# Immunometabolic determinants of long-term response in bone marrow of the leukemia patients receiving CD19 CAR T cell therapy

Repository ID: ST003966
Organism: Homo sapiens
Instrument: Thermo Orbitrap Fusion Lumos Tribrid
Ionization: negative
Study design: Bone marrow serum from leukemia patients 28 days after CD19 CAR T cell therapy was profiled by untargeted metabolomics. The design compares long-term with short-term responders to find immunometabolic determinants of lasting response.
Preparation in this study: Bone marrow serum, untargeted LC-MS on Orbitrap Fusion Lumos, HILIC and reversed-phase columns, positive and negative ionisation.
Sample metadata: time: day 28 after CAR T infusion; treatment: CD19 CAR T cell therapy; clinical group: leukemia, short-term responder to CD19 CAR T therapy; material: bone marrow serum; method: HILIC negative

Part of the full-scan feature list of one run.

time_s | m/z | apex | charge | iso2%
81 | 443.3173 | 7.9e5 | 1 | -
81 | 185.0278 | 7.7e5 | - | -
81 | 577.4841 | 7.0e5 | 1 | -
81 | 417.3015 | 5.0e5 | - | -
81 | 515.3747 | 4.3e5 | 1 | -
81 | 277.1840 | 3.7e5 | - | -
81 | 118.9269 | 3.2e5 | - | -
81 | 379.0329 | 2.7e5 | - | -
81 | 453.2327 | 2.5e5 | - | -
81 | 425.3279 | 2.5e5 | - | -
81 | 411.9913 | 2.5e5 | - | -
81 | 251.0368 | 2.0e5 | - | -
81 | 589.4482 | 2.0e5 | - | -
81 | 227.0564 | 1.7e5 | - | -
81 | 376.0593 | 1.6e5 | - | -
81 | 73.7646 | 1.6e5 | - | -
81 | 397.3332 | 1.4e5 | - | -
81 | 606.2325 | 1.3e5 | - | -
82 | 388.2529 | 6.7e5 | - | -
82 | 433.3329 | 6.1e5 | 1 | -
82 | 234.9917 | 6.0e5 | - | -
82 | 393.3013 | 4.6e5 | - | -
82 | 453.3592 | 4.1e5 | - | -
82 | 449.3277 | 3.1e5 | - | -
82 | 461.3277 | 5.8e5 | 1 | -
82 | 435.3121 | 5.4e5 | 1 | -
82 | 567.4633 | 4.8e5 | - | -
82 | 247.0032 | 4.2e5 | - | -
82 | 565.4478 | 3.9e5 | - | -
82 | 523.4368 | 3.3e5 | - | -
82 | 286.0390 | 1.8e5 | - | -
82 | 209.9916 | 1.8e5 | - | -
82 | 256.0763 | 1.3e5 | - | -
82 | 423.3121 | 1.2e5 | - | -
83 | 429.1956 | 9.7e5 | 1 | -
83 | 511.4007 | 9.5e5 | 1 | -
83 | 294.1791 | 9.4e5 | - | -
83 | 429.3015 | 4.6e5 | - | -
83 | 479.3382 | 3.4e5 | - | -
83 | 220.1469 | 3.3e5 | - | -
83 | 656.4753 | 2.6e5 | - | -
83 | 295.1550 | 2.3e5 | - | -
83 | 367.2855 | 2.0e5 | - | -
83 | 658.4899 | 1.9e5 | - | -
83 | 237.1089 | 1.8e5 | - | -
83 | 487.3432 | 1.7e5 | - | -
83 | 654.4603 | 1.3e5 | - | -
83 | 137.0244 | 1.1e6 | - | -
83 | 356.1716 | 8.9e5 | - | -
83 | 518.3938 | 5.7e5 | - | -
83 | 341.2698 | 5.5e5 | - | -
83 | 513.4158 | 3.8e5 | - | -
83 | 225.0630 | 3.7e5 | - | -
83 | 207.0662 | 3.0e5 | - | -
83 | 360.2217 | 2.8e5 | - | -
83 | 526.3393 | 2.2e5 | - | -
83 | 314.9906 | 1.9e5 | - | -
83 | 528.3548 | 1.8e5 | - | -
83 | 248.9734 | 1.7e5 | - | -
83 | 469.3902 | 1.6e5 | - | -
84 | 165.0921 | 1.2e6 | - | -
84 | 204.9812 | 8.2e5 | - | -
84 | 600.4127 | 5.3e5 | - | -
84 | 203.9972 | 5.0e5 | - | -
84 | 239.0754 | 3.3e5 | - | -
84 | 405.3014 | 2.8e5 | - | -
84 | 100.0040 | 2.2e5 | - | -
84 | 399.1852 | 1.8e5 | - | -
84 | 193.0507 | 1.7e5 | - | -
84 | 607.4595 | 1.4e5 | - | -
85 | 221.1547 | 1.1e6 | 1 | -
85 | 309.1710 | 1.1e6 | 1 | -
85 | 439.3433 | 1.1e6 | 1 | -
85 | 193.0904 | 1.0e6 | - | -
85 | 415.2164 | 9.8e5 | 1 | -
85 | 93.0346 | 7.9e5 | - | -
85 | 509.3850 | 7.5e5 | 1 | -
85 | 253.1446 | 7.0e5 | - | -
85 | 325.2386 | 6.8e5 | 1 | -
85 | 315.2542 | 6.3e5 | - | -
85 | 295.2278 | 6.2e5 | - | -
85 | 202.0874 | 5.2e5 | - | -
85 | 507.3693 | 4.4e5 | - | -
85 | 277.1446 | 4.3e5 | - | -
85 | 209.1546 | 4.0e5 | - | -
85 | 71.0138 | 3.7e5 | - | -
85 | 155.0350 | 3.4e5 | - | -
85 | 455.2478 | 3.4e5 | - | -
85 | 235.1704 | 3.3e5 | - | -
85 | 533.3854 | 3.1e5 | - | -
85 | 326.0961 | 2.4e5 | - | -
85 | 409.2963 | 2.3e5 | - | -
85 | 122.9757 | 2.2e5 | - | -
85 | 602.4275 | 2.0e5 | - | -
85 | 222.9918 | 2.0e5 | - | -
85 | 289.0387 | 1.9e5 | - | -
85 | 327.2546 | 1.8e5 | - | -
85 | 611.4891 | 1.8e5 | - | -
85 | 609.4748 | 1.6e5 | - | -
85 | 531.3704 | 1.6e5 | - | -
